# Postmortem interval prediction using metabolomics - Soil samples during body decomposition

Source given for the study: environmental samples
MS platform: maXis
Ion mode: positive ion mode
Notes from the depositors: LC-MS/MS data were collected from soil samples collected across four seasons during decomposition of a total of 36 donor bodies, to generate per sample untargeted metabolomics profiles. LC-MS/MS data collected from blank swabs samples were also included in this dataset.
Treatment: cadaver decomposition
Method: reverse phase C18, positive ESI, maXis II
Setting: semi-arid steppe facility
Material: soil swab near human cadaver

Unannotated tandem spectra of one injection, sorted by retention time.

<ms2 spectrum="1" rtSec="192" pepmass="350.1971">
<masses>121.0109 160.0537 201.0712 215.1098 244.1003 250.1452 286.1703 286.1880 304.1869 305.1859 315.1595 335.1492 348.1993 348.2312</masses>
<heights>0.514 0.468 0.450 0.532 0.468 0.380 0.883 0.918 1.000 0.509 0.386 0.421 0.415 0.877</heights>
</ms2>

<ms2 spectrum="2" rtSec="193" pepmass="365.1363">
<masses>99.0773 167.0608 195.1018 243.0985 246.1444 309.2024 327.1859 345.2007 348.2043 349.1800 363.1523 363.1747 363.2260 365.1327</masses>
<heights>0.026 0.025 0.034 0.030 0.020 0.032 0.022 0.024 0.027 0.024 0.027 0.021 0.030 1.000</heights>
</ms2>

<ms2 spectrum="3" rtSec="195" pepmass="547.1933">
<masses>181.0477 182.0502 185.0751 233.0746 234.0823 335.1855 337.0483 337.1026 338.1065 339.0887 339.1137 339.1375</masses>
<heights>0.119 0.025 0.023 0.139 0.032 0.022 0.074 1.000 0.236 0.026 0.023 0.028</heights>
</ms2>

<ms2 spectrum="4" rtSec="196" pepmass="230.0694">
<masses>105.0161 105.0337 149.0592 150.0646 160.9760 163.0296 179.0017 197.0121 207.0513 212.1000 213.1028 214.9894 215.0229 230.0693</masses>
<heights>0.151 1.000 0.350 0.420 0.140 0.166 0.220 0.268 0.173 0.458 0.241 0.156 0.419 0.811</heights>
</ms2>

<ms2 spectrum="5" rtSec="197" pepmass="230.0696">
<masses>97.1031 105.0326 149.0226 149.0576 150.0642 156.1364 160.9962 163.0290 207.0564 211.1005 212.1026 214.9821 215.0274 216.0148</masses>
<heights>0.195 1.000 0.226 0.665 0.383 0.294 0.292 0.231 0.315 0.203 0.439 0.203 0.548 0.211</heights>
</ms2>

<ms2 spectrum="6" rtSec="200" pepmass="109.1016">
<masses>98.5129 109.1011</masses>
<heights>0.067 1.000</heights>
</ms2>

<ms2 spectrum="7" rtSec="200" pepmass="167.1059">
<masses>97.0687 102.9701 105.0352 106.0377 107.0839 121.0983 124.0683 125.0901 131.0651 145.0197 149.0711 149.0922 161.0098 167.1092</masses>
<heights>0.072 0.074 0.278 0.052 0.141 0.276 0.050 0.061 0.050 0.093 0.058 0.177 0.072 1.000</heights>
</ms2>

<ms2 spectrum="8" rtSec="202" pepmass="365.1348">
<masses>163.1142 179.0981 195.0981 243.0937 249.1499 251.1272 291.1596 303.1598 327.2326 348.2259 349.1950 363.1501 363.2115 365.1349</masses>
<heights>0.022 0.022 0.049 0.024 0.025 0.039 0.032 0.022 0.020 0.022 0.025 0.049 0.051 1.000</heights>
</ms2>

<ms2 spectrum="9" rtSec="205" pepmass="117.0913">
<masses>83.0520 89.0374 89.0620 90.0637 110.1440 117.0925</masses>
<heights>0.039 0.040 0.132 0.069 0.036 1.000</heights>
</ms2>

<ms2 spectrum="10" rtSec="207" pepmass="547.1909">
<masses>163.0417 223.1146 233.0739 234.0775 269.0994 269.1286 301.0743 336.9733 337.1044 338.1041 339.1062 365.1422 399.0988 545.3187</masses>
<heights>0.026 0.023 0.104 0.048 0.029 0.028 0.020 0.023 1.000 0.177 0.034 0.021 0.034 0.024</heights>
</ms2>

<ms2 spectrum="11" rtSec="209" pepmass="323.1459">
<masses>121.0561 147.0670 153.1434 205.1089 223.1306 274.1809 281.0648 295.1480 303.1594 304.2025 305.2241 306.1983 321.1773 323.1451</masses>
<heights>0.076 0.086 0.159 0.101 0.099 0.079 0.081 0.117 0.098 0.126 0.085 0.221 0.255 1.000</heights>
</ms2>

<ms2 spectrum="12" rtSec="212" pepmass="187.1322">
<masses>93.0742 123.0818 123.1206 123.1340 133.0993 160.9893 163.1151 168.1035 169.1107 170.1207 170.1584 174.9244 175.1190 187.1298</masses>
<heights>0.070 0.138 0.112 0.078 0.120 0.060 0.058 0.080 0.119 0.056 0.071 0.029 0.017 1.000</heights>
</ms2>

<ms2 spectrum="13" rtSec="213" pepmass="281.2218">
<masses>85.0914 99.1148 167.1448 235.0821 238.1090 245.2264 247.0878 249.0663 259.0639 262.1372 263.1693 263.2047 264.2117 281.2218</masses>
<heights>0.050 0.045 0.046 0.046 0.045 0.068 0.080 0.046 0.044 0.048 0.063 0.088 0.053 1.000</heights>
</ms2>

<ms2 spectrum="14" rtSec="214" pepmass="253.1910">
<masses>82.0309 109.0909 123.0709 125.1015 135.1138 137.1305 167.1020 167.1517 175.0722 207.1128 220.9385 234.1048 237.1509 253.1887</masses>
<heights>0.020 0.019 0.022 0.022 0.026 0.022 0.017 0.017 0.020 0.020 0.017 0.018 0.021 1.000</heights>
</ms2>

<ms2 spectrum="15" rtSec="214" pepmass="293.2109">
<masses>101.0626 133.0536 143.0691 175.1093 179.0491 206.0990 223.0995 259.1362 273.1877 275.1922 276.2034 291.1244 291.1628 293.2070</masses>
<heights>0.195 0.245 0.173 0.228 0.211 0.204 0.233 0.192 0.181 0.390 0.259 0.195 0.192 1.000</heights>
</ms2>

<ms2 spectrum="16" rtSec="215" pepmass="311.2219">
<masses>159.1137 173.1246 177.1270 191.1483 275.1634 275.1974 291.1870 292.1916 292.2266 293.1846 293.2156 294.2161 309.1249 309.2057</masses>
<heights>0.383 0.425 0.419 0.329 0.344 0.685 0.590 0.521 0.344 0.305 1.000 0.368 0.407 0.464</heights>
</ms2>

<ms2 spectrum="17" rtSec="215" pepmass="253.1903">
<masses>93.0717 139.1019 153.1405 162.0826 175.1077 189.0428 192.0725 209.0474 209.1941 235.2250 236.1580 237.2345 251.1039 253.1880</masses>
<heights>0.107 0.092 0.105 0.100 0.141 0.094 0.091 0.108 0.165 0.126 0.111 0.196 0.095 1.000</heights>
</ms2>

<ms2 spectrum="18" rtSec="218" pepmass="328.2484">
<masses>173.1150 175.1121 184.1245 211.1486 221.1095 256.1899 291.1986 292.2015 293.2138 309.2129 310.2414 312.1801 326.2461 328.2467</masses>
<heights>0.247 0.236 0.212 0.227 0.196 0.252 0.272 0.245 0.327 0.236 0.232 0.331 0.221 1.000</heights>
</ms2>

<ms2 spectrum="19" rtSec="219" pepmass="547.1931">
<masses>186.1074 195.1014 233.0793 234.0831 322.1892 337.0169 337.1042 338.1078 384.1953 405.2102 530.2862 544.2573 545.2676 545.3214</masses>
<heights>0.044 0.047 0.214 0.040 0.044 0.042 1.000 0.246 0.035 0.034 0.034 0.044 0.063 0.056</heights>
</ms2>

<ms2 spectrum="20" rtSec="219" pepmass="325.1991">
<masses>113.0592 130.0907 135.0892 209.1158 282.1974 290.1730 306.1782 307.1926 308.2179 309.1655 309.1909 323.0722 323.1513 323.1757</masses>
<heights>0.538 0.392 0.417 0.497 0.513 0.427 0.854 0.603 0.482 0.618 0.382 0.513 1.000 0.809</heights>
</ms2>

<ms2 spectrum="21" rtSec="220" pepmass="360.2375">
<masses>100.0415 142.1205 163.0771 164.0760 170.1166 189.1139 211.1304 243.1338 243.1749 244.1210 246.1686 273.1491 358.2046 360.2428</masses>
<heights>0.205 0.126 0.862 0.136 0.130 0.133 0.128 0.126 0.126 0.154 0.294 0.130 0.151 1.000</heights>
</ms2>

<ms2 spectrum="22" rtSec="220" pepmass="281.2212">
<masses>85.1025 94.0374 125.1323 135.1239 163.0741 180.0818 219.2184 235.2066 263.1666 263.2129 265.2562 279.1338 279.2045 281.2181</masses>
<heights>0.110 0.090 0.078 0.090 0.092 0.082 0.084 0.079 0.085 0.114 0.080 0.086 0.078 1.000</heights>
</ms2>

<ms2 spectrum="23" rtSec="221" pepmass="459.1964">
<masses>163.0236 201.1027 217.1625 233.0393 233.0776 246.1666 247.0920 249.1081 261.1108 285.1050 326.1719 420.1620 457.2043 457.2653</masses>
<heights>0.103 0.119 0.106 0.181 1.000 0.114 0.111 0.486 0.225 0.101 0.156 0.094 0.230 0.158</heights>
</ms2>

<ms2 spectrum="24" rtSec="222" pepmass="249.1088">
<masses>84.0827 109.1022 133.0987 135.0842 155.0829 163.1503 174.0137 191.1094 209.1051 213.1503 230.1100 231.1150 233.1626 247.0940</masses>
<heights>0.389 0.550 0.272 0.372 0.328 0.350 0.261 0.361 0.317 1.000 0.228 0.278 0.228 0.339</heights>
</ms2>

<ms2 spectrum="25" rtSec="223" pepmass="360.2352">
<masses>105.0307 142.1222 163.0415 163.0769 164.0773 172.0834 172.1327 181.1221 182.1177 184.1301 214.1470 358.2295 358.2565 360.2315</masses>
<heights>0.220 0.177 0.248 1.000 0.192 0.187 0.366 0.179 0.202 0.189 0.179 0.222 0.368 0.347</heights>
</ms2>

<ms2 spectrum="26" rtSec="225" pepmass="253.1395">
<masses>121.0708 135.0604 151.0801 151.1321 165.0735 169.1034 177.0172 200.9869 210.1561 221.8540 235.2132 236.1782 249.0337 253.1386</masses>
<heights>0.032 0.029 0.025 0.042 0.024 0.029 0.022 0.026 0.022 0.027 0.079 0.032 0.023 1.000</heights>
</ms2>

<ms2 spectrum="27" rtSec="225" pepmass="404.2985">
<masses>193.0930 196.1286 196.1531 213.1468 223.1385 229.1419 258.1644 276.1852 295.2346 342.2245 384.2318 386.2858 402.2434 404.2964</masses>
<heights>0.092 0.061 0.057 0.121 0.057 0.056 0.054 0.054 0.054 0.063 0.065 0.111 0.078 1.000</heights>
</ms2>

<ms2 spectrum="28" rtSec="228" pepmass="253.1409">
<masses>112.1153 153.0119 163.1521 172.0976 175.1019 192.1395 207.1225 211.1097 225.0496 235.1162 237.2294 251.1217 251.2811 253.1395</masses>
<heights>0.038 0.032 0.041 0.034 0.034 0.070 0.036 0.045 0.050 0.037 0.041 0.039 0.038 1.000</heights>
</ms2>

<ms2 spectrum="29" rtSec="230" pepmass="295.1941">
<masses>91.0546 121.0595 179.1332 181.1214 196.1009 209.1195 249.2343 254.0710 277.1668 277.2306 278.2312 279.2323 293.1740 293.2024</masses>
<heights>0.205 0.303 0.182 0.214 0.643 0.989 0.200 0.191 0.207 1.000 0.205 0.287 0.248 0.212</heights>
</ms2>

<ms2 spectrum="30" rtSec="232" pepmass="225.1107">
<masses>105.0692 108.0899 109.1002 117.0740 123.1205 129.0886 149.0580 167.0605 178.1112 191.1418 207.1411 209.1108 209.1612 225.1100</masses>
<heights>0.170 0.081 0.088 0.101 0.081 0.085 0.097 0.082 0.102 0.085 0.170 0.079 0.083 1.000</heights>
</ms2>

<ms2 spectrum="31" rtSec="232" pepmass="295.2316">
<masses>99.0826 165.0799 165.1199 183.1759 186.0989 220.1262 222.1267 229.1931 259.1696 277.1823 277.2193 293.1923 293.2248 295.2314</masses>
<heights>0.118 0.080 0.085 0.085 0.166 0.080 0.098 0.087 0.093 0.148 0.165 0.142 0.135 1.000</heights>
</ms2>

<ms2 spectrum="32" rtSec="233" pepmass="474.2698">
<masses>212.1417 233.0784 234.0569 258.1245 261.1190 270.2108 286.2047 457.2564 471.2167 472.2338 472.2635 472.3028 472.3351 474.2694</masses>
<heights>0.214 0.226 0.135 0.177 0.204 0.155 0.542 0.147 0.137 0.221 0.238 0.609 0.592 1.000</heights>
</ms2>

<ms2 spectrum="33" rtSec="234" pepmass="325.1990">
<masses>109.0653 193.1257 238.0350 249.1120 289.1845 290.1859 291.1915 306.2098 307.1891 308.1847 309.1699 323.1136 323.1816 323.2231</masses>
<heights>0.294 0.254 0.172 0.157 1.000 0.234 0.214 0.252 0.523 0.194 0.243 0.146 0.439 0.296</heights>
</ms2>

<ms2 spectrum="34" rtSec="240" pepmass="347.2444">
<masses>128.0964 132.0959 135.1203 217.1385 224.1634 228.1982 238.1767 242.1744 256.1861 271.2111 291.1979 293.2069 311.1935 329.2274</masses>
<heights>0.323 0.305 0.251 0.237 0.512 0.424 0.296 1.000 0.237 0.232 0.411 0.589 0.305 0.347</heights>
</ms2>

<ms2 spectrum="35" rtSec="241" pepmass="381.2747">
<masses>247.0882 249.1934 263.2085 267.2047 279.1453 329.1635 345.2089 363.2589 364.1983 365.2263 379.2101 379.2339 379.2750 381.2723</masses>
<heights>0.050 0.073 0.087 0.050 0.049 0.062 0.053 0.122 0.055 0.073 0.059 0.068 0.059 1.000</heights>
</ms2>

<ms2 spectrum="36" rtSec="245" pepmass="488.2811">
<masses>172.1330 176.0871 184.1390 250.1497 251.1295 261.1108 263.1157 286.1590 298.1551 316.1737 317.1858 486.2725 486.3380 488.2840</masses>
<heights>0.200 0.051 0.064 0.064 0.063 0.394 0.061 0.060 0.051 0.211 0.064 0.108 0.116 1.000</heights>
</ms2>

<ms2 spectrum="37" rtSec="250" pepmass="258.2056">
<masses>93.0701 97.0452 159.1155 170.1198 171.1179 184.1066 184.1700 212.1982 222.1431 240.1615 240.1922 241.1598 241.2043 242.1586</masses>
<heights>0.315 0.328 0.328 0.311 0.257 0.315 0.448 0.340 0.245 0.511 1.000 0.556 0.539 0.303</heights>
</ms2>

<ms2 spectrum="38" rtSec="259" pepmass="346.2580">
<masses>107.0878 141.1278 142.1302 163.0774 164.0791 172.0992 173.1126 184.1699 185.1759 188.1252 291.1921 309.2001 328.2418 346.2590</masses>
<heights>0.086 0.425 0.072 0.065 0.072 0.079 0.067 1.000 0.138 0.064 0.064 0.061 0.078 0.209</heights>
</ms2>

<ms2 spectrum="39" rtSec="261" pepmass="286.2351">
<masses>99.0802 132.1070 161.0609 175.0804 219.1223 240.1898 240.2263 241.2281 251.1661 251.2064 267.1566 269.1629 269.1820 284.2876</masses>
<heights>0.269 0.367 0.251 0.251 0.235 0.290 1.000 0.462 0.223 0.290 0.385 0.248 0.254 0.242</heights>
</ms2>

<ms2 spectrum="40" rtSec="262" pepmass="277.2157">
<masses>93.0703 109.0654 125.1034 135.1167 137.0536 142.1266 157.0933 157.1658 171.1353 189.1632 201.1428 221.1638 231.0915 233.1367</masses>
<heights>0.743 0.493 0.508 1.000 0.455 0.447 0.455 0.485 0.621 0.614 0.508 0.508 0.568 0.955</heights>
</ms2>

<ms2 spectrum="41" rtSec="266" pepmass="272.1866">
<masses>127.0464 137.0989 149.0935 152.1337 161.1062 179.1441 189.1212 206.1867 211.0278 226.2273 253.1867 254.1850 254.2096 255.1828</masses>
<heights>0.387 0.486 0.401 0.458 0.422 0.415 0.669 0.521 0.549 0.598 0.436 0.887 1.000 0.472</heights>
</ms2>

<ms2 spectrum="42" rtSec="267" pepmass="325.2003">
<masses>97.1073 111.0857 153.0719 165.0927 171.0956 193.1226 251.1069 263.1977 281.2161 289.1819 323.1803 323.2273 323.2739 325.2018</masses>
<heights>0.169 0.167 0.180 0.215 0.236 0.167 0.176 0.209 0.174 0.186 0.240 0.225 0.353 1.000</heights>
</ms2>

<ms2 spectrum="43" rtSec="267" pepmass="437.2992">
<masses>123.0581 141.0647 165.1365 206.1287 248.1133 265.1893 351.1932 419.2602 421.2949 435.1930 435.2401 435.2744 435.3187 437.2992</masses>
<heights>0.080 0.082 0.085 0.075 0.082 0.075 0.082 0.071 0.072 0.076 0.248 0.227 0.186 1.000</heights>
</ms2>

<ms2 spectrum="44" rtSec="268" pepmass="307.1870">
<masses>132.1064 137.0632 184.0562 194.0909 195.1034 236.1591 239.1708 273.1580 273.1918 289.1719 290.1644 291.1455 291.1693 291.2021</masses>
<heights>0.325 0.340 0.299 0.272 0.228 0.235 0.280 0.310 0.291 1.000 0.246 0.295 0.466 0.474</heights>
</ms2>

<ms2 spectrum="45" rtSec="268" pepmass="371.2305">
<masses>99.0824 137.0822 185.1163 193.0863 213.1591 277.2089 298.1919 351.2677 353.2338 355.2166 369.1361 369.1925 369.2208 371.2352</masses>
<heights>0.177 0.191 0.214 0.180 0.240 0.198 0.180 0.294 0.265 0.229 0.259 1.000 0.679 0.528</heights>
</ms2>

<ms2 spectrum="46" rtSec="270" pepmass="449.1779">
<masses>139.0531 245.1255 246.1456 275.2064 276.1929 333.0920 429.2211 430.3130 446.3293 447.1598 447.2442 447.2744 447.3124 449.1784</masses>
<heights>0.041 0.073 0.055 0.045 0.065 0.120 0.043 0.043 0.040 0.046 0.109 0.062 0.046 1.000</heights>
</ms2>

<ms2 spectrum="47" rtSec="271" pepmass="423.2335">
<masses>237.1579 239.1249 249.1529 252.1299 277.2077 299.1738 335.2594 343.1295 403.2998 405.2860 421.1617 421.2283 421.2922 423.2303</masses>
<heights>0.073 0.071 0.106 0.073 0.096 0.077 0.091 0.074 0.089 0.071 0.084 0.228 0.196 1.000</heights>
</ms2>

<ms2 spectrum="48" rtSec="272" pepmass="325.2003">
<masses>95.0487 107.0854 109.0997 163.1162 203.1391 237.1125 271.1685 291.1808 306.1797 307.1840 309.2367 323.1860 323.2375 323.2697</masses>
<heights>0.550 0.485 0.515 0.489 0.463 0.424 0.494 0.476 0.555 1.000 0.476 0.550 0.943 0.825</heights>
</ms2>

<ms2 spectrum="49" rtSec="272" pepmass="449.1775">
<masses>164.1078 193.1203 229.0629 241.1422 293.2071 383.2235 429.2422 431.2636 433.1785 446.3464 447.2474 447.2825 447.3243 449.1800</masses>
<heights>0.076 0.072 0.095 0.088 0.096 0.074 0.093 0.077 0.073 0.089 0.165 0.101 0.189 1.000</heights>
</ms2>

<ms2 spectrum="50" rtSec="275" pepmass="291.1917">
<masses>93.0742 119.0812 143.1095 161.0945 167.1340 176.1391 189.1212 271.1520 271.1732 272.1686 273.1727 274.1840 275.1900 289.1818</masses>
<heights>0.439 0.390 0.457 0.396 0.518 0.360 0.378 0.433 0.396 0.354 0.786 0.494 1.000 0.823</heights>
</ms2>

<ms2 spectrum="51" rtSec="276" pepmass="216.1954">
<masses>95.0834 99.9956 105.0342 113.0599 113.0972 118.0877 127.0720 179.1409 195.0062 197.1389 198.1700 198.1905 199.1785 216.1954</masses>
<heights>0.117 0.071 0.097 0.081 0.081 0.078 0.089 0.189 0.060 0.258 0.101 0.188 0.053 1.000</heights>
</ms2>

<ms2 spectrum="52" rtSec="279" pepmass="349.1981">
<masses>95.0892 109.1029 161.0966 173.0909 205.1119 260.2025 269.1402 278.2100 279.2102 293.1697 308.2151 347.1594 347.2531 349.1981</masses>
<heights>0.051 0.105 0.054 0.052 0.121 0.074 0.053 0.129 0.074 0.052 0.054 0.113 0.055 1.000</heights>
</ms2>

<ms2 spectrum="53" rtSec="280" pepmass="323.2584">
<masses>91.0346 91.0565 137.0926 170.1196 201.0778 219.1376 247.1750 268.9590 305.1658 305.2467 306.2004 307.1712 321.2210 323.2622</masses>
<heights>0.243 0.343 0.259 0.285 0.259 0.252 0.249 0.243 0.382 0.272 0.301 0.259 0.343 1.000</heights>
</ms2>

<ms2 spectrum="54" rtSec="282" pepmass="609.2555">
<masses>209.1329 227.1464 277.1756 295.1917 337.1132 365.1355 429.1804 489.2043 549.2283 550.2026 606.3651 607.2812 607.4130 609.2546</masses>
<heights>0.108 0.160 0.095 0.106 0.117 0.113 0.129 0.187 0.319 0.114 0.107 0.120 0.111 1.000</heights>
</ms2>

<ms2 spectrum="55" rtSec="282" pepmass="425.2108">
<masses>180.9900 186.1812 196.2088 211.1336 242.2135 272.1886 286.2001 293.2220 383.1788 409.2618 409.3376 423.2296 423.2696 423.3232</masses>
<heights>0.227 0.161 0.194 0.161 1.000 0.174 0.378 0.397 0.172 0.234 0.219 0.498 0.263 0.413</heights>
</ms2>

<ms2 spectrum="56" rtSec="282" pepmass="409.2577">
<masses>181.1100 189.0994 247.1296 269.1346 296.2282 299.1826 349.1602 357.1959 373.2423 391.2757 407.1835 407.2538 407.3068 409.2578</masses>
<heights>0.068 0.078 0.069 0.066 0.085 0.070 0.095 0.068 0.086 0.088 0.077 0.281 0.109 1.000</heights>
</ms2>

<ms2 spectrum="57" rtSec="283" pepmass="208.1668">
<masses>95.0834 107.0839 109.1003 123.0492 135.1108 149.0986 153.1208 163.1364 166.9998 175.0698 185.1044 189.1243 189.1734 208.1676</masses>
<heights>0.169 0.151 0.154 0.191 0.243 0.137 0.151 0.297 0.134 0.177 0.286 0.171 0.166 1.000</heights>
</ms2>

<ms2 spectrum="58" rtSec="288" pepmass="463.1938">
<masses>158.1159 227.1213 233.0791 347.1093 363.2047 432.2577 432.2802 443.2703 444.2646 461.1868 461.2222 461.2827 461.3146 463.1940</masses>
<heights>0.044 0.041 0.051 0.106 0.038 0.078 0.083 0.057 0.047 0.052 0.043 0.082 0.079 1.000</heights>
</ms2>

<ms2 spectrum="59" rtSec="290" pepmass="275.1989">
<masses>99.0756 121.1002 135.1180 139.0772 161.0979 163.0982 173.0934 207.1414 215.1770 239.1816 239.2076 257.1833 259.1974 275.1951</masses>
<heights>0.072 0.092 0.080 0.098 0.087 0.071 0.079 0.092 0.125 0.078 0.087 0.106 0.098 1.000</heights>
</ms2>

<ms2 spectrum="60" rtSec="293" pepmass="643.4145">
<masses>279.2247 293.1819 293.2079 297.2421 311.2012 333.2024 334.2056 335.2203 337.0981 337.2346 351.2054 406.2708 452.3200 641.3867</masses>
<heights>0.231 0.103 0.091 0.207 0.097 1.000 0.210 0.237 0.182 0.194 0.125 0.081 0.079 0.694</heights>
</ms2>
